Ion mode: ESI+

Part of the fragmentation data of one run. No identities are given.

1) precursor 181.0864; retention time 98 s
95.0459 11
99.0440 15
111.0847 8
115.0557 9
124.0485 10
135.0789 12
137.0949 17
139.0364 11
155.1094 13
159.0381 9
160.0372 8
165.0939 12
168.0311 8
181.0830 100

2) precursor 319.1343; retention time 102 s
87.0431 2
95.0478 3
138.0346 3
145.0175 3
168.0743 3
181.1017 3
219.0923 3
254.9762 3
261.1303 8
263.0925 5
267.1642 3
303.1389 11
317.1611 4
319.1370 100

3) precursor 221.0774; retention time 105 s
111.0800 4
113.9869 4
117.0695 4
121.0994 5
152.0644 4
157.0082 12
179.1068 10
191.1560 5
195.0707 5
204.0967 4
221.0785 100

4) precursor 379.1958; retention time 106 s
137.0562 8
163.0798 7
181.0472 19
183.1003 17
209.0778 12
210.0605 7
221.0821 18
230.1015 9
246.1375 9
267.0348 8
289.0179 7
361.1479 22
377.1495 10
379.1925 100

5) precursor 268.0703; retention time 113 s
123.0864 68
130.0799 55
142.0813 51
151.0399 57
169.0432 62
197.0793 100
205.0081 49
209.1141 91
219.0371 49
235.1333 53
240.0907 60
253.1449 64
253.1650 64
268.0672 74

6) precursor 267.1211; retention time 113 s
109.0650 11
148.0827 9
175.0558 9
178.1116 9
181.0446 9
182.0732 11
185.0798 14
193.0894 10
209.1197 16
249.0762 11
250.0992 9
265.1279 11
265.2264 9
267.1209 100

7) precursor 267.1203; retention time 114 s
81.0686 6
124.0824 6
125.0581 8
127.9599 6
156.0416 6
167.0682 13
185.0777 6
191.0615 7
194.0876 8
207.0984 6
209.0708 6
237.0772 13
250.0708 7
267.1183 100

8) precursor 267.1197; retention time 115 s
95.0847 9
107.0821 5
109.1053 4
121.0651 7
137.0572 5
149.0971 4
167.1137 4
170.0858 6
181.0534 7
193.1252 5
209.0855 5
233.1572 7
235.0592 6
267.1190 100

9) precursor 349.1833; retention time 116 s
125.0612 2
126.0638 3
139.0392 3
153.0550 22
154.0633 5
170.0558 3
171.0605 3
185.0802 72
186.0843 11
193.0506 2
216.0864 3
229.0912 2
347.1707 4
349.1852 100

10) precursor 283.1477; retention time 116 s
109.0636 7
137.0627 9
138.0620 5
147.0764 6
153.0531 6
210.0839 6
265.0808 6
265.1352 9
266.1473 7
270.0768 6
281.1062 8
281.1426 8
281.1746 6
283.1513 100

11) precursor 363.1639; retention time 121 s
122.1038 3
123.0779 4
129.0713 3
161.0631 2
167.0699 3
201.0646 4
211.0502 3
213.1000 4
239.0000 3
259.1104 3
305.1537 6
333.1142 4
347.1715 5
363.1625 100

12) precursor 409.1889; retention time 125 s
153.0529 3
157.0840 2
209.0770 10
211.0576 3
223.0909 6
241.1408 6
251.1256 3
278.1681 4
368.2346 3
374.1304 5
391.1949 22
393.2059 3
407.1915 8
409.1863 100

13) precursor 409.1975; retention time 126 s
123.0409 4
184.0728 7
209.0787 13
223.0936 9
225.0434 7
261.0637 3
265.1366 4
267.1369 3
278.1571 11
391.1932 17
392.1961 6
393.2028 3
407.1870 16
409.1964 100

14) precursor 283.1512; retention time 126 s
99.0426 6
121.0674 4
130.0769 5
165.0974 6
206.0802 4
223.1286 6
231.0583 4
247.0553 5
265.1159 7
265.1417 10
266.1409 9
281.0956 5
281.1426 6
283.1512 100

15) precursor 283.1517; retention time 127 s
101.0613 9
111.0446 5
119.0843 4
150.0985 6
165.0226 5
167.1062 5
184.0784 5
189.0899 4
190.1050 4
209.1242 4
246.0951 4
265.1411 25
281.1356 13
283.1493 100

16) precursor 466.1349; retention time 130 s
124.0405 24
177.0564 13
181.0497 100
182.0615 15
250.0708 44
257.0771 11
267.1212 11
268.0764 32
269.0833 10
279.1166 21
281.1363 16
283.1167 9
283.1477 22
466.1371 53

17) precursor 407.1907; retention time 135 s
120.0833 2
124.0365 2
145.1005 2
161.0469 2
191.0450 2
205.0437 3
205.0885 4
237.1172 2
249.1124 4
251.0751 2
269.1273 2
278.1593 2
349.1844 12
407.1891 100

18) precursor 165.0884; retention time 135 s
83.0136 11
83.0452 7
93.0697 9
121.0967 17
123.0400 6
123.0788 20
135.0740 10
137.0948 7
138.0829 9
147.0811 10
147.1140 8
151.0080 13
162.0319 10
165.0913 100

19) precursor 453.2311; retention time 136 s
151.0362 3
181.0508 3
223.0932 4
229.0698 3
267.1214 3
295.1139 3
331.1023 3
409.1397 3
409.1782 8
435.2205 32
436.2211 9
450.2211 3
451.2140 12
453.2308 100

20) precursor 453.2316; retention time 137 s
181.0635 4
195.1081 4
221.0765 4
225.1029 5
251.1295 10
255.0787 3
267.0902 4
267.1537 7
273.0739 4
299.0398 5
410.1392 4
435.2155 33
451.2115 15
453.2275 100

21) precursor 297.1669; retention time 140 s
131.0488 3
157.0657 4
171.1139 4
181.0824 4
191.0707 4
195.1036 4
203.0988 5
223.0964 4
233.0793 7
245.1093 4
260.1720 4
295.1205 4
295.1541 5
297.1676 100

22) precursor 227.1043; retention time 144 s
95.0496 10
99.0449 9
109.1021 9
139.0521 8
151.1096 12
161.0639 15
163.0236 8
189.0449 7
196.0879 8
205.0896 11
207.0504 7
209.1165 11
209.1550 8
227.1054 100

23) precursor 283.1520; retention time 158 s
95.0512 8
99.0433 16
121.0326 14
123.0416 69
135.0776 8
156.0078 13
167.0678 8
183.1004 21
205.1268 10
211.0920 10
225.1120 20
265.1491 22
267.1692 23
283.1545 100

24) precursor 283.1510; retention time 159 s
99.0428 11
101.0610 9
121.0261 8
123.0418 85
133.0632 7
167.0652 7
205.1168 7
207.0971 10
225.1096 26
247.1319 7
265.1449 39
266.1447 18
267.1697 25
283.1511 100

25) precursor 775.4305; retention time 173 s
754.4415 1
755.4490 1
771.4783 2
772.4833 1
775.4294 100

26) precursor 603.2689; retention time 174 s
167.0704 5
173.0599 3
190.0618 3
205.0842 5
209.0486 13
227.0593 38
228.0624 4
245.0692 31
246.0720 3
263.0804 11
265.1064 5
415.1646 100
416.1686 21
417.1663 3

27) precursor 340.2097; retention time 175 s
80.0556 29
87.0458 7
89.0600 100
102.0684 29
124.0816 18
133.0851 81
134.0891 7
146.0914 11
155.1023 15
168.1096 7
177.1137 36
181.0501 6
199.1199 7
221.1373 9

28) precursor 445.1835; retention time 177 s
99.0455 3
161.1178 4
167.1138 3
201.0967 3
206.0729 6
217.0533 4
251.0925 4
285.1410 3
291.1276 4
339.6759 3
340.1472 6
443.1289 4
443.2111 3
445.1840 100

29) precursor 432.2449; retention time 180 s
89.0607 100
101.0590 11
133.0850 57
177.1124 20
236.1414 11
254.1440 11
261.1292 11
305.1561 18
349.1789 22
393.2137 15
405.2099 18
421.2585 16
421.7555 13
432.2449 34

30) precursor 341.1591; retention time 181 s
109.0644 6
126.0319 6
127.0423 8
135.0830 5
141.0540 13
155.0326 10
167.0756 5
169.0491 86
170.0565 100
171.0630 8
181.0520 15
291.1236 14
323.2065 5
339.1781 18
